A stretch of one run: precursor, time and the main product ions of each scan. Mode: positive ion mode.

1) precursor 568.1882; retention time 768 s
356.070, 19 | 355.070, 64 | 341.018, 14 | 326.966, 13 | 299.062, 14 | 283.049, 13 | 282.052, 22 | 281.051, 100 | 266.999, 44 | 238.081, 18 | 237.080, 88 | 223.064, 27 | 207.033, 28 | 147.068, 15

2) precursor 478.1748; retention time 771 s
356.072, 12 | 355.069, 26 | 299.061, 17 | 285.010, 14 | 283.049, 12 | 282.052, 29 | 281.051, 100 | 267.999, 12 | 267.000, 51 | 225.044, 11 | 223.066, 26 | 221.085, 35 | 207.034, 49 | 191.002, 9

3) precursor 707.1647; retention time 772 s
707.169, 100 | 358.068, 1 | 357.068, 4 | 356.070, 6 | 355.070, 8 | 343.016, 3 | 342.018, 3 | 341.017, 5 | 282.052, 2 | 281.051, 5 | 268.000, 2 | 266.999, 4 | 223.064, 3 | 207.033, 2

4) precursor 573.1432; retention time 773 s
573.145, 100 | 357.070, 6 | 356.069, 8 | 355.069, 7 | 301.210, 28 | 282.053, 8 | 281.051, 10 | 268.995, 5 | 267.998, 12 | 266.999, 5 | 239.075, 8 | 238.079, 5 | 237.081, 9 | 226.950, 6

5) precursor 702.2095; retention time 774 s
429.088, 10 | 359.028, 6 | 357.068, 13 | 356.070, 22 | 355.070, 100 | 343.016, 8 | 342.018, 12 | 341.018, 50 | 282.051, 7 | 281.051, 44 | 268.000, 6 | 266.999, 30 | 223.064, 27 | 207.033, 16

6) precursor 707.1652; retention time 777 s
707.168, 100 | 357.067, 5 | 356.069, 6 | 355.070, 11 | 343.015, 3 | 342.018, 5 | 341.018, 6 | 283.049, 2 | 282.052, 3 | 281.051, 6 | 267.999, 2 | 267.000, 6 | 223.065, 4 | 207.033, 3

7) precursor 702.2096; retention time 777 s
429.088, 15 | 359.027, 10 | 357.068, 16 | 356.071, 29 | 355.070, 100 | 343.016, 13 | 342.018, 21 | 341.018, 66 | 282.052, 10 | 281.051, 62 | 267.000, 41 | 223.065, 34 | 221.085, 11 | 207.033, 31

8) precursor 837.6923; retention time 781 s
837.697, 100 | 787.684, 2 | 786.691, 5 | 785.691, 8 | 784.691, 14 | 783.687, 14 | 263.095, 1

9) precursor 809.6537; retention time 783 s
809.664, 74 | 772.675, 2 | 771.676, 2 | 770.673, 3 | 769.672, 2 | 416.273, 5 | 415.273, 30 | 414.269, 100 | 413.437, 1 | 413.330, 2 | 413.266, 82 | 302.144, 12 | 301.141, 14 | 189.017, 3

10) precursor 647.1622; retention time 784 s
647.165, 100 | 357.068, 5 | 356.070, 6 | 355.069, 9 | 342.018, 2 | 341.018, 3 | 282.052, 3 | 281.051, 6 | 268.997, 2 | 267.999, 2 | 267.000, 5 | 238.081, 3 | 237.080, 7 | 207.033, 2

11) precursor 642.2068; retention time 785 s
357.067, 13 | 356.070, 24 | 355.070, 100 | 342.018, 7 | 341.017, 25 | 282.052, 8 | 281.051, 39 | 268.000, 8 | 266.999, 45 | 238.080, 8 | 237.080, 54 | 223.065, 13 | 221.085, 6 | 207.033, 10

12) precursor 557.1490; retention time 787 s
557.151, 100 | 357.068, 4 | 356.070, 5 | 355.069, 5 | 341.017, 3 | 283.049, 4 | 282.052, 4 | 281.051, 7 | 268.997, 3 | 268.000, 4 | 266.999, 5 | 223.064, 4 | 208.034, 2 | 207.034, 5

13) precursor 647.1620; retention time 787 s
647.164, 100 | 357.068, 5 | 356.070, 5 | 355.069, 7 | 341.017, 3 | 283.048, 2 | 282.051, 2 | 281.051, 5 | 268.000, 2 | 266.999, 5 | 239.077, 2 | 238.080, 2 | 237.079, 8 | 223.065, 2

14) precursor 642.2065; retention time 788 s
357.067, 19 | 356.070, 30 | 355.070, 100 | 342.018, 11 | 341.017, 30 | 285.010, 9 | 282.051, 11 | 281.051, 48 | 267.999, 12 | 267.000, 48 | 238.081, 13 | 237.080, 65 | 223.065, 18 | 207.033, 11

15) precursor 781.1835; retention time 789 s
781.187, 100 | 429.088, 1 | 357.068, 4 | 356.070, 5 | 355.070, 12 | 343.016, 2 | 342.018, 3 | 341.018, 6 | 282.052, 2 | 281.052, 6 | 267.999, 1 | 267.000, 4 | 223.065, 3 | 207.034, 1

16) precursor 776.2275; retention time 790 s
429.088, 13 | 371.101, 10 | 357.068, 13 | 356.070, 24 | 355.070, 100 | 343.016, 7 | 342.018, 11 | 341.018, 46 | 282.051, 11 | 281.051, 44 | 267.000, 26 | 223.064, 18 | 207.033, 11 | 147.068, 6

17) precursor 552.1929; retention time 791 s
357.068, 16 | 356.071, 34 | 355.070, 87 | 341.017, 40 | 299.061, 15 | 285.009, 17 | 282.051, 28 | 281.051, 100 | 268.997, 13 | 267.999, 20 | 266.999, 94 | 223.064, 71 | 221.086, 33 | 207.034, 76

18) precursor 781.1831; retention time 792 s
781.187, 100 | 357.068, 6 | 356.070, 9 | 355.070, 18 | 343.016, 3 | 342.018, 3 | 341.018, 9 | 283.049, 3 | 282.052, 4 | 281.051, 10 | 268.000, 2 | 267.000, 6 | 223.064, 5 | 207.034, 3

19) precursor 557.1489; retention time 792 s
557.152, 100 | 356.069, 7 | 285.010, 6 | 282.051, 9 | 281.052, 10 | 268.996, 6 | 267.999, 13 | 267.001, 10 | 221.083, 8 | 216.942, 19 | 207.034, 11 | 200.954, 7 | 174.955, 6 | 148.956, 7

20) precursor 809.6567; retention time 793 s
809.664, 100 | 773.679, 1 | 772.670, 1 | 771.677, 3 | 770.675, 5 | 769.676, 4 | 445.332, 1 | 431.281, 1 | 336.926, 1 | 263.094, 1 | 200.954, 1 | 193.054, 1 | 180.999, 1 | 179.002, 2

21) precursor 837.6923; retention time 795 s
837.697, 100 | 798.704, 1 | 787.687, 1 | 786.693, 4 | 785.691, 7 | 784.690, 14 | 783.689, 14 | 413.264, 1 | 400.980, 1 | 355.072, 1 | 226.953, 1 | 200.953, 1 | 179.002, 2

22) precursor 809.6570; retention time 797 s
809.665, 100 | 807.508, 1 | 772.676, 2 | 771.674, 3 | 770.678, 3 | 769.674, 3 | 445.334, 1 | 329.243, 1 | 226.952, 1 | 216.942, 1 | 200.953, 1 | 180.003, 1 | 179.003, 1 | 164.987, 1

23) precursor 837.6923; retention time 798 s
837.696, 100 | 787.696, 1 | 786.692, 3 | 785.690, 8 | 784.690, 12 | 783.689, 10 | 400.984, 1 | 357.065, 1 | 355.071, 3 | 341.019, 2 | 329.242, 2 | 281.053, 1 | 266.999, 1 | 223.065, 1

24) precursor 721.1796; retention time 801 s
721.183, 100 | 429.089, 4 | 357.067, 8 | 356.069, 13 | 355.069, 20 | 343.016, 8 | 342.018, 10 | 341.017, 14 | 282.051, 5 | 281.051, 8 | 268.002, 5 | 266.999, 10 | 238.080, 8 | 237.080, 16

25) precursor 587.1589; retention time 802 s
587.161, 100 | 554.873, 3 | 554.370, 2 | 313.095, 2 | 312.098, 3 | 311.097, 5 | 242.943, 3 | 240.077, 4 | 239.077, 23 | 238.080, 30 | 237.080, 63 | 207.070, 6 | 200.952, 2 | 174.954, 2

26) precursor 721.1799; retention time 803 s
721.184, 100 | 357.067, 4 | 356.070, 6 | 355.070, 9 | 343.016, 3 | 342.018, 4 | 341.018, 7 | 282.052, 2 | 281.051, 5 | 268.000, 2 | 266.999, 5 | 239.078, 2 | 238.081, 3 | 237.080, 8

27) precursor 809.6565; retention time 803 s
809.666, 100 | 772.673, 2 | 771.673, 2 | 770.673, 4 | 769.672, 4 | 373.072, 2 | 355.068, 5 | 341.017, 2 | 336.927, 1 | 281.050, 5 | 266.999, 3 | 221.085, 1 | 200.955, 2 | 179.002, 2

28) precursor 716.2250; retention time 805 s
429.088, 20 | 357.068, 15 | 356.070, 25 | 355.069, 100 | 343.016, 11 | 342.018, 16 | 341.017, 74 | 281.051, 35 | 267.999, 8 | 266.999, 33 | 238.080, 11 | 237.080, 67 | 223.064, 11 | 207.034, 12

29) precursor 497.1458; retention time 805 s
497.147, 80 | 357.146, 13 | 241.074, 5 | 240.078, 7 | 239.078, 44 | 238.080, 54 | 237.080, 100 | 226.951, 5 | 216.942, 6 | 209.067, 6 | 208.071, 9 | 207.069, 9 | 200.951, 5 | 158.966, 12

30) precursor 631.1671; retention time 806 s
631.170, 100 | 357.068, 4 | 356.070, 4 | 355.069, 7 | 342.018, 2 | 341.017, 2 | 283.049, 2 | 282.052, 2 | 281.051, 4 | 268.997, 2 | 268.000, 2 | 266.999, 4 | 223.064, 3 | 207.033, 3

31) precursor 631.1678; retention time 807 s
631.170, 100 | 357.068, 4 | 356.070, 4 | 355.069, 7 | 342.018, 2 | 341.017, 2 | 283.050, 2 | 282.052, 2 | 281.051, 5 | 268.997, 2 | 268.000, 2 | 267.000, 5 | 223.064, 3 | 207.033, 3

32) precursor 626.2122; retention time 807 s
357.068, 14 | 356.070, 27 | 355.070, 100 | 342.018, 10 | 341.018, 39 | 299.062, 7 | 285.010, 9 | 282.052, 12 | 281.051, 62 | 268.997, 7 | 268.000, 11 | 266.999, 50 | 223.064, 42 | 207.033, 25

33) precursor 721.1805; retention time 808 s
721.183, 100 | 357.068, 5 | 356.070, 10 | 355.069, 10 | 343.015, 4 | 342.017, 5 | 341.017, 11 | 282.052, 3 | 281.051, 6 | 267.999, 3 | 266.999, 10 | 238.081, 5 | 237.080, 14 | 207.033, 3

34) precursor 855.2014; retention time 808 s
855.205, 100 | 431.085, 3 | 429.087, 3 | 357.067, 9 | 356.069, 9 | 355.069, 24 | 343.016, 3 | 342.019, 4 | 341.017, 9 | 282.052, 3 | 281.051, 8 | 266.999, 7 | 223.064, 4 | 207.033, 3

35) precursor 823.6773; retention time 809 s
823.681, 100 | 821.595, 1 | 771.674, 1 | 770.674, 2 | 769.673, 2 | 420.902, 1 | 200.951, 1 | 179.002, 1

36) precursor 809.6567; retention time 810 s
809.664, 100 | 772.677, 1 | 771.675, 2 | 770.674, 4 | 769.674, 3 | 698.620, 1 | 519.385, 1 | 467.121, 1 | 445.335, 1 | 226.948, 1 | 200.954, 1 | 194.997, 1 | 180.999, 1 | 179.003, 1

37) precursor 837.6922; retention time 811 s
837.696, 100 | 787.696, 1 | 786.692, 4 | 785.690, 11 | 784.690, 17 | 783.688, 14 | 533.410, 1 | 415.035, 1 | 355.065, 1 | 281.050, 1 | 226.954, 1 | 221.086, 1 | 200.952, 1 | 147.067, 1

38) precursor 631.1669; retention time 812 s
631.170, 100 | 357.068, 9 | 356.069, 13 | 355.068, 13 | 342.017, 4 | 341.017, 7 | 283.049, 5 | 282.051, 7 | 281.051, 11 | 268.996, 4 | 267.999, 6 | 266.999, 7 | 223.064, 9 | 207.033, 5

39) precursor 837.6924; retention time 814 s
837.697, 100 | 798.708, 1 | 787.694, 1 | 786.691, 5 | 785.691, 11 | 784.691, 14 | 783.822, 1 | 783.690, 13 | 226.954, 1 | 200.953, 1

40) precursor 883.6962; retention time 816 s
883.702, 100 | 881.703, 61 | 880.708, 4 | 811.665, 6 | 810.672, 6 | 783.692, 4 | 771.665, 6 | 226.952, 4 | 200.953, 7

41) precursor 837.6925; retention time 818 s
837.697, 100 | 798.705, 1 | 787.694, 1 | 786.690, 4 | 785.692, 7 | 784.692, 17 | 783.688, 15 | 541.121, 1 | 531.403, 1 | 226.952, 1 | 200.953, 1 | 179.004, 1 | 158.966, 1

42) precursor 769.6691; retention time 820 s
769.673, 69 | 431.282, 10 | 418.269, 7 | 417.267, 13 | 263.095, 15 | 249.080, 16 | 194.997, 16 | 180.999, 13 | 180.983, 3 | 180.003, 17 | 179.003, 100 | 166.984, 3 | 165.988, 5 | 164.987, 25

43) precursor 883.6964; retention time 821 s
883.702, 100 | 881.703, 48 | 880.704, 4 | 811.677, 4 | 810.669, 6 | 783.689, 4 | 772.674, 4 | 771.676, 4 | 435.294, 3 | 341.016, 4 | 281.051, 3 | 226.952, 8 | 193.053, 3 | 183.012, 3

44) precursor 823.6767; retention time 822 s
823.681, 100 | 772.677, 1 | 771.674, 1 | 770.678, 2 | 769.673, 2

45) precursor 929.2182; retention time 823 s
929.224, 100 | 430.089, 4 | 429.088, 6 | 371.101, 4 | 357.067, 10 | 356.070, 12 | 355.069, 27 | 343.015, 4 | 342.019, 5 | 341.018, 14 | 282.052, 3 | 281.051, 9 | 266.999, 7 | 223.064, 3

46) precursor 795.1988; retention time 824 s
795.202, 100 | 429.088, 3 | 357.067, 6 | 356.070, 8 | 355.069, 17 | 343.015, 4 | 342.018, 4 | 341.018, 11 | 282.052, 3 | 281.051, 12 | 267.000, 5 | 239.078, 2 | 238.081, 4 | 237.080, 12

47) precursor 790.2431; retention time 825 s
429.088, 14 | 371.100, 9 | 357.068, 15 | 356.070, 26 | 355.069, 100 | 342.018, 15 | 341.018, 55 | 282.051, 11 | 281.051, 49 | 266.999, 25 | 237.080, 52 | 223.064, 9 | 207.033, 9 | 147.068, 9

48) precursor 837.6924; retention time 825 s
837.696, 100 | 787.691, 2 | 786.692, 6 | 785.691, 10 | 784.691, 15 | 783.687, 15 | 542.119, 1 | 541.118, 3 | 374.075, 2 | 373.072, 4 | 281.050, 1 | 237.080, 2 | 226.952, 1 | 179.001, 1

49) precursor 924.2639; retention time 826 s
430.088, 9 | 429.088, 27 | 371.101, 16 | 357.067, 20 | 356.070, 32 | 355.070, 100 | 343.015, 10 | 342.018, 14 | 341.017, 46 | 281.051, 35 | 266.999, 21 | 223.065, 11 | 221.086, 9 | 207.033, 8

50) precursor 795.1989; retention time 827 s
795.202, 100 | 429.089, 3 | 357.068, 6 | 356.070, 8 | 355.070, 16 | 343.015, 3 | 342.018, 4 | 341.018, 10 | 283.049, 2 | 282.051, 3 | 281.051, 9 | 266.999, 5 | 238.080, 3 | 237.080, 12

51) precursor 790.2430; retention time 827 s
429.088, 13 | 371.100, 12 | 357.068, 14 | 356.070, 25 | 355.069, 100 | 343.016, 10 | 342.018, 15 | 341.018, 56 | 282.052, 11 | 281.051, 47 | 266.999, 24 | 238.081, 11 | 237.080, 54 | 223.064, 11

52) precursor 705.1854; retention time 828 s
705.189, 100 | 357.068, 5 | 356.070, 7 | 355.069, 10 | 343.015, 3 | 342.018, 3 | 341.018, 5 | 283.049, 2 | 282.052, 3 | 281.051, 6 | 268.000, 2 | 267.000, 5 | 223.064, 3 | 207.033, 3

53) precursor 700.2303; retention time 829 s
429.088, 8 | 371.100, 7 | 357.067, 14 | 356.070, 25 | 355.070, 100 | 343.016, 6 | 342.018, 10 | 341.018, 43 | 282.052, 10 | 281.051, 49 | 267.999, 7 | 266.999, 35 | 223.065, 16 | 207.033, 14

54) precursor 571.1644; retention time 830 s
571.167, 100 | 312.099, 2 | 311.099, 2 | 241.076, 2 | 240.079, 3 | 239.077, 31 | 238.081, 40 | 237.080, 85 | 223.066, 2 | 209.066, 4 | 208.071, 5 | 207.070, 7 | 207.034, 2 | 190.944, 2

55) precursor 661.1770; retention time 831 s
661.179, 100 | 326.918, 4 | 311.099, 7 | 240.079, 6 | 239.078, 23 | 238.080, 31 | 237.080, 81 | 216.941, 7 | 208.073, 4 | 207.069, 9 | 200.954, 4 | 190.944, 7 | 164.063, 4 | 163.062, 6

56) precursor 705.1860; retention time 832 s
705.189, 100 | 357.067, 9 | 356.070, 10 | 355.069, 17 | 343.015, 4 | 342.018, 5 | 341.018, 8 | 283.050, 5 | 282.052, 5 | 281.051, 9 | 268.997, 3 | 267.000, 7 | 223.064, 5 | 207.034, 3

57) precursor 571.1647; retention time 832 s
571.167, 100 | 312.098, 3 | 311.097, 3 | 300.918, 2 | 241.076, 2 | 240.079, 8 | 239.078, 34 | 238.081, 41 | 237.080, 97 | 226.953, 3 | 209.067, 4 | 208.069, 4 | 207.070, 7 | 207.033, 3

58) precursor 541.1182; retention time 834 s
541.121, 100 | 417.034, 1 | 328.964, 1 | 327.966, 2 | 326.966, 2 | 300.062, 1 | 299.061, 1 | 284.050, 1 | 283.049, 7 | 282.052, 8 | 281.051, 11 | 221.085, 1 | 148.069, 1 | 147.068, 3

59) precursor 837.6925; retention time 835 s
837.696, 100 | 786.692, 2 | 785.693, 3 | 784.690, 9 | 783.686, 5 | 705.192, 1 | 357.065, 1 | 356.070, 2 | 355.071, 2 | 283.047, 1 | 282.054, 2 | 281.052, 3 | 226.952, 1 | 200.953, 1

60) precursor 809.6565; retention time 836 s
809.664, 100 | 770.671, 3 | 769.667, 2 | 238.081, 2 | 237.078, 1 | 200.953, 2 | 179.003, 1

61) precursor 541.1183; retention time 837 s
541.120, 100 | 417.034, 1 | 416.036, 1 | 343.015, 1 | 328.963, 2 | 327.966, 2 | 326.966, 2 | 299.061, 1 | 284.049, 1 | 283.049, 6 | 282.052, 8 | 281.051, 12 | 221.085, 1 | 147.068, 3

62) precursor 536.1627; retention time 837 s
416.036, 4 | 415.036, 10 | 341.018, 10 | 327.966, 5 | 326.966, 22 | 299.062, 10 | 283.049, 11 | 282.052, 21 | 281.052, 100 | 265.020, 4 | 223.064, 3 | 221.085, 9 | 207.033, 6 | 147.068, 21

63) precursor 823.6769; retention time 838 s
823.681, 100 | 771.671, 1 | 770.675, 1 | 769.675, 1 | 420.899, 1 | 410.886, 1 | 200.954, 1

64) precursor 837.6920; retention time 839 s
837.697, 100 | 786.691, 5 | 785.691, 11 | 784.692, 16 | 783.689, 13 | 357.069, 9 | 356.071, 14 | 355.070, 17 | 283.049, 5 | 282.053, 6 | 281.051, 10 | 267.000, 5 | 222.086, 4 | 221.085, 11

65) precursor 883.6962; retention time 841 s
883.700, 100 | 881.705, 48 | 812.666, 3 | 811.668, 5 | 810.663, 6 | 783.690, 4 | 771.671, 3 | 546.866, 4 | 226.952, 3 | 200.954, 6

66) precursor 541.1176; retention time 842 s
541.120, 100 | 341.017, 2 | 328.963, 2 | 327.967, 2 | 326.965, 3 | 299.061, 2 | 284.049, 2 | 283.049, 8 | 282.052, 10 | 281.051, 15 | 221.084, 2 | 200.952, 2 | 148.068, 2 | 147.068, 5

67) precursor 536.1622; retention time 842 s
416.037, 5 | 415.036, 11 | 341.018, 12 | 328.964, 4 | 327.966, 6 | 326.966, 19 | 299.061, 13 | 283.049, 10 | 282.052, 23 | 281.051, 100 | 223.065, 6 | 221.085, 9 | 207.033, 7 | 147.068, 25

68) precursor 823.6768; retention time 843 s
823.681, 100 | 772.674, 1 | 771.678, 1 | 770.675, 1 | 769.671, 2 | 179.002, 1

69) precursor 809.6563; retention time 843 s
809.664, 100 | 772.672, 1 | 771.673, 3 | 770.673, 5 | 769.671, 4 | 699.614, 1 | 445.336, 1 | 355.070, 1 | 341.014, 1 | 237.081, 2 | 226.951, 1 | 207.032, 1 | 193.054, 1 | 179.002, 2

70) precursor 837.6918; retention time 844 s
837.697, 100 | 785.692, 7 | 784.691, 11 | 783.688, 12 | 431.087, 4 | 429.089, 4 | 358.068, 4 | 357.068, 15 | 356.070, 17 | 355.069, 26 | 283.049, 3 | 282.051, 6 | 281.051, 12 | 221.085, 11

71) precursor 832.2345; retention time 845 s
785.690, 9 | 784.690, 22 | 783.688, 35 | 503.107, 10 | 429.087, 14 | 415.036, 8 | 357.068, 15 | 356.070, 27 | 355.069, 100 | 341.017, 7 | 295.103, 7 | 282.052, 8 | 281.051, 32 | 221.085, 31

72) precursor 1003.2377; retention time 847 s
1003.242, 100 | 430.089, 6 | 429.088, 13 | 371.101, 9 | 357.068, 16 | 356.070, 22 | 355.070, 50 | 343.015, 7 | 342.018, 12 | 341.017, 27 | 283.049, 5 | 282.052, 5 | 281.051, 21 | 267.000, 14

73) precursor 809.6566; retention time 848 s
809.665, 100 | 772.677, 1 | 771.678, 3 | 770.677, 5 | 769.672, 5 | 698.615, 1 | 445.335, 2 | 431.282, 1 | 418.270, 1 | 355.068, 1 | 281.051, 1 | 237.079, 1 | 180.983, 1 | 179.002, 3

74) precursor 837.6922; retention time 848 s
837.697, 100 | 786.690, 3 | 785.690, 7 | 784.691, 11 | 783.689, 11 | 430.089, 2 | 429.088, 2 | 357.068, 9 | 356.070, 10 | 355.070, 18 | 283.049, 2 | 282.052, 4 | 281.051, 8 | 221.085, 6

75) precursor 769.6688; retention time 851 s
769.673, 68 | 417.266, 11 | 295.102, 7 | 281.051, 13 | 263.095, 15 | 249.080, 20 | 221.085, 24 | 207.034, 10 | 194.998, 19 | 181.000, 10 | 180.981, 9 | 180.003, 17 | 179.003, 100 | 164.987, 20

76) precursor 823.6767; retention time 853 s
823.681, 100 | 772.672, 1 | 771.674, 1 | 770.673, 2 | 769.673, 1

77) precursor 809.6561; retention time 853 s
809.664, 100 | 772.676, 2 | 771.675, 3 | 770.674, 6 | 769.674, 4 | 698.613, 1 | 445.336, 1 | 355.070, 2 | 281.054, 2 | 238.083, 1 | 237.079, 2 | 194.999, 1 | 180.002, 1 | 179.004, 3

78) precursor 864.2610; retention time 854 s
429.088, 17 | 371.101, 9 | 357.068, 16 | 356.070, 28 | 355.070, 100 | 342.018, 10 | 341.018, 38 | 282.052, 8 | 281.051, 34 | 266.999, 20 | 238.081, 8 | 237.080, 44 | 223.064, 8 | 221.085, 7

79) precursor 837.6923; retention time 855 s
837.697, 100 | 786.692, 4 | 785.690, 13 | 784.690, 17 | 783.689, 18 | 357.067, 2 | 356.069, 5 | 355.070, 10 | 341.017, 3 | 283.048, 3 | 281.051, 6 | 267.001, 2 | 223.065, 2 | 221.085, 4

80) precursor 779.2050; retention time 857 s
779.208, 100 | 777.228, 11 | 357.068, 9 | 356.070, 13 | 355.070, 24 | 343.015, 4 | 342.018, 6 | 341.018, 12 | 283.049, 4 | 282.052, 5 | 281.051, 11 | 267.000, 9 | 221.085, 4 | 207.033, 5

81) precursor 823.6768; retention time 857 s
823.681, 100 | 772.675, 1 | 771.676, 1 | 770.677, 2 | 769.674, 2 | 541.122, 1 | 467.103, 1 | 357.077, 1 | 339.050, 1 | 283.055, 1 | 179.003, 1

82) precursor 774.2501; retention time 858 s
429.088, 10 | 371.101, 8 | 357.068, 12 | 356.070, 25 | 355.070, 100 | 342.018, 10 | 341.018, 37 | 282.052, 8 | 281.051, 44 | 267.000, 27 | 223.065, 11 | 221.085, 26 | 207.034, 20 | 147.068, 8

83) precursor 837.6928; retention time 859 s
837.697, 100 | 786.692, 5 | 785.692, 10 | 784.691, 22 | 783.689, 14 | 357.069, 1 | 356.070, 2 | 355.070, 5 | 341.017, 1 | 283.047, 1 | 282.049, 2 | 281.051, 3 | 266.999, 1 | 221.085, 1

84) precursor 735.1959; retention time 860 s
735.199, 100 | 394.906, 2 | 326.916, 2 | 312.099, 3 | 311.098, 6 | 281.052, 3 | 240.078, 4 | 239.078, 18 | 238.080, 32 | 237.080, 96 | 208.070, 3 | 207.069, 6 | 207.033, 2 | 163.062, 3

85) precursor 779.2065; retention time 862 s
779.210, 100 | 777.228, 51 | 357.067, 13 | 356.070, 19 | 355.069, 33 | 342.017, 11 | 341.018, 12 | 283.049, 9 | 282.052, 8 | 281.051, 18 | 266.999, 11 | 222.085, 7 | 221.085, 15 | 207.033, 9

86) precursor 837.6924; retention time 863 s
837.696, 100 | 786.690, 5 | 785.691, 11 | 784.689, 17 | 783.687, 13 | 415.036, 1 | 357.067, 1 | 356.069, 2 | 355.070, 4 | 283.048, 1 | 282.053, 1 | 281.051, 2 | 266.999, 1 | 221.085, 2

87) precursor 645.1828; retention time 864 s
645.185, 100 | 313.096, 2 | 312.099, 2 | 311.097, 3 | 281.051, 2 | 241.076, 1 | 240.079, 4 | 239.077, 23 | 238.081, 33 | 237.080, 86 | 209.067, 2 | 208.070, 2 | 207.069, 7 | 163.062, 1

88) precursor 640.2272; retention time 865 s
311.098, 4 | 281.051, 2 | 240.077, 1 | 239.078, 9 | 238.081, 16 | 237.080, 100 | 208.070, 1 | 207.070, 5 | 207.033, 1 | 163.063, 1

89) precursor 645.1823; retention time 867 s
645.185, 100 | 313.097, 1 | 312.099, 2 | 311.099, 3 | 281.050, 3 | 241.074, 2 | 240.078, 3 | 239.077, 28 | 238.081, 36 | 237.080, 94 | 209.066, 2 | 208.069, 2 | 207.070, 6 | 163.062, 1

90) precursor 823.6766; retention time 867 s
823.681, 100 | 772.680, 1 | 771.671, 1 | 770.674, 1 | 769.670, 1 | 179.002, 1

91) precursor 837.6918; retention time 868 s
837.697, 100 | 787.687, 1 | 786.690, 5 | 785.692, 9 | 784.691, 17 | 783.688, 15 | 357.066, 2 | 356.070, 2 | 355.069, 4 | 341.016, 2 | 283.048, 1 | 281.051, 1 | 221.086, 2 | 179.003, 1

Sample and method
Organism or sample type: Streptomyces
MS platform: Bruker maXis ESI Quadrupole TOF
Material: agar culture extract
Medium: YPM agar
Extract: methanol, solid phase extraction
